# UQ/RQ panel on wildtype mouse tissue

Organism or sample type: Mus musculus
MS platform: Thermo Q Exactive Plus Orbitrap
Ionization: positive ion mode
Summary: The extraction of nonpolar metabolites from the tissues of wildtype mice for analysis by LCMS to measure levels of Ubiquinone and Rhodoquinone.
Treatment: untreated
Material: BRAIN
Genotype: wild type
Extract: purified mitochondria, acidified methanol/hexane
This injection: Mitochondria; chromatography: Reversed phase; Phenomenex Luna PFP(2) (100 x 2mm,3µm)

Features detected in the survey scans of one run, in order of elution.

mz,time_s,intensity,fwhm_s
831.951,585,7.3e4,1
676.387,585,3.9e4,3
666.368,585,8.1e4,3
809.465,585,7.8e4,1
621.204,585,6.3e4,2
822.595,585,5.8e4,1
604.356,585,3.8e4,1
859.734,585,4.2e4,1
606.370,585,3.6e4,1
749.250,585,9.2e4,10
863.474,585,8.9e4,1
773.503,585,8.7e4,1
662.376,585,6.2e4,1
950.756,585,5.1e4,2
620.189,585,4.4e4,2
876.474,585,8.1e4,1
722.512,585,8.0e4,2
801.679,585,7.2e4,8
636.364,585,6.7e4,1
634.373,585,4.9e4,3
735.711,585,4.6e4,1
928.765,585,6.4e4,3
742.395,585,3.8e4,1
639.571,585,3.4e4,1
772.995,585,7.9e4,2
822.602,585,5.7e4,3
775.004,585,4.9e4,1
814.526,585,7.9e4,3
826.459,586,8.7e4,1
851.465,586,8.1e4,1
915.441,586,6.4e4,1
873.455,586,6.7e4,2
818.448,586,6.6e4,1
662.391,586,6.6e4,2
652.421,586,3.6e4,2
882.527,586,1.2e5,1
780.996,586,8.4e4,2
622.372,586,6.7e4,4
872.456,586,6.6e4,3
690.400,586,3.5e4,3
875.480,586,1.0e5,16
827.473,586,8.1e4,2
748.889,586,7.1e4,1
751.403,586,4.1e4,1
628.532,586,6.5e4,3
773.995,586,5.0e4,1
744.432,586,3.8e4,1
721.573,586,8.0e4,4
820.604,586,6.3e4,5
898.728,586,5.6e4,5
792.993,586,8.5e4,1
772.514,586,1.5e5,6
794.578,586,1.1e5,4
601.510,586,7.7e4,4
782.007,586,6.8e4,1
826.471,586,8.1e4,1
606.374,586,6.3e4,7
918.467,586,4.9e4,1
976.778,587,4.2e4,2
861.436,587,1.4e5,3
818.434,587,4.2e4,1
798.434,587,3.8e4,1
829.495,587,5.3e4,1
819.455,587,4.6e4,1
767.690,587,3.7e4,2
882.530,587,1.3e5,5
884.530,587,8.9e4,12
759.622,587,8.0e4,2
748.750,587,1.3e5,2
916.459,587,9.2e4,4
900.470,587,6.4e4,2
952.771,587,5.1e4,2
740.743,587,4.8e4,1
821.001,587,4.2e4,1
802.683,587,3.4e4,1
818.443,587,5.5e4,1
784.995,587,1.0e5,1
850.475,587,8.6e4,2
789.001,587,6.2e4,2
872.717,587,3.2e4,1
876.549,588,7.6e4,1
764.232,588,7.0e4,1
738.509,588,3.4e4,2
804.576,588,1.2e5,1
804.595,588,1.2e5,2
944.485,588,5.7e4,4
943.478,588,5.2e4,3
827.468,588,3.4e4,1
859.410,588,1.0e5,2
858.409,588,8.0e4,5
909.543,588,6.8e4,2
717.550,588,3.8e4,2
748.244,588,1.5e5,1
902.728,588,1.1e5,1
833.432,588,9.0e4,5
636.377,588,4.4e4,1
639.573,588,3.8e4,1
604.360,588,3.6e4,4
926.454,588,4.0e4,1
898.477,588,4.3e4,3
883.529,589,8.2e4,1
820.438,589,8.0e4,2
861.419,589,1.0e5,2
872.463,589,7.8e4,5
905.592,589,5.8e4,1
827.478,589,5.3e4,3
759.639,589,7.4e4,3
616.186,589,4.3e4,5
745.582,589,3.7e4,1
636.359,589,3.7e4,1
925.511,589,3.4e4,1
794.571,589,9.6e4,6
917.444,589,3.8e4,1
620.208,589,3.6e4,2
831.429,589,9.3e4,2
825.463,589,4.5e4,7
927.443,589,3.4e4,1
748.751,589,9.9e4,1
889.577,589,5.1e4,2
886.564,589,3.2e4,1
721.575,590,7.5e4,5
883.523,590,7.0e4,1
937.450,590,4.8e4,3
821.612,590,4.0e4,3
805.574,590,5.6e4,4
863.425,590,5.1e4,5
829.479,590,3.7e4,1
865.437,590,1.4e5,12
940.459,590,6.4e4,2
926.447,590,5.7e4,7
895.465,590,3.8e4,2
855.413,590,1.3e5,5
860.415,590,1.0e5,5
828.539,590,7.7e4,3
939.462,590,6.4e4,2
745.579,590,3.9e4,6
885.542,590,1.3e5,3
938.449,590,5.0e4,1
826.473,590,4.4e4,2
759.624,591,6.8e4,2
851.481,591,6.2e4,8
717.536,591,5.1e4,3
898.482,591,4.3e4,4
950.753,591,3.5e4,2
831.420,591,9.4e4,7
814.539,591,8.3e4,1
879.415,591,3.8e4,1
937.454,591,5.8e4,7
826.460,591,4.8e4,2
818.570,591,3.8e4,2
779.564,591,8.2e4,3
862.408,591,7.7e4,5
759.406,591,5.6e4,11
740.247,591,3.7e4,1
748.244,592,1.3e5,3
821.454,592,5.7e4,9
944.494,592,4.2e4,2
636.374,592,3.6e4,1
927.449,592,3.4e4,1
850.472,592,1.1e5,11
911.557,592,6.4e4,4
912.441,592,4.2e4,1
797.998,592,4.0e4,1
853.477,592,4.0e4,2
938.449,592,3.9e4,4
845.461,592,4.5e4,7
827.473,592,3.7e4,4
911.580,592,6.6e4,1
889.573,592,4.9e4,1
901.556,592,4.5e4,8
873.461,592,3.9e4,2
943.496,592,7.1e4,2
630.548,592,4.1e4,3
889.442,593,4.5e4,1
878.410,593,4.1e4,1
781.005,593,3.3e4,3
891.635,593,6.4e4,14
783.980,593,6.1e4,1
829.457,593,4.2e4,2
917.448,593,4.0e4,1
772.488,593,1.0e5,1
906.607,593,6.6e4,3
823.444,593,5.8e4,1
740.796,593,3.9e4,2
952.771,593,3.9e4,12
911.552,593,6.5e4,1
943.477,593,4.5e4,2
917.440,593,3.6e4,1
799.536,593,3.2e4,1
814.693,593,1.5e5,1
748.243,593,1.2e5,4
906.630,593,7.9e4,1
915.453,593,7.2e4,11
740.247,593,3.5e4,1
820.603,594,5.2e4,7
941.488,594,1.3e5,14
886.415,594,4.1e4,4
907.506,594,6.8e4,1
852.481,594,3.9e4,3
925.504,594,3.7e4,1
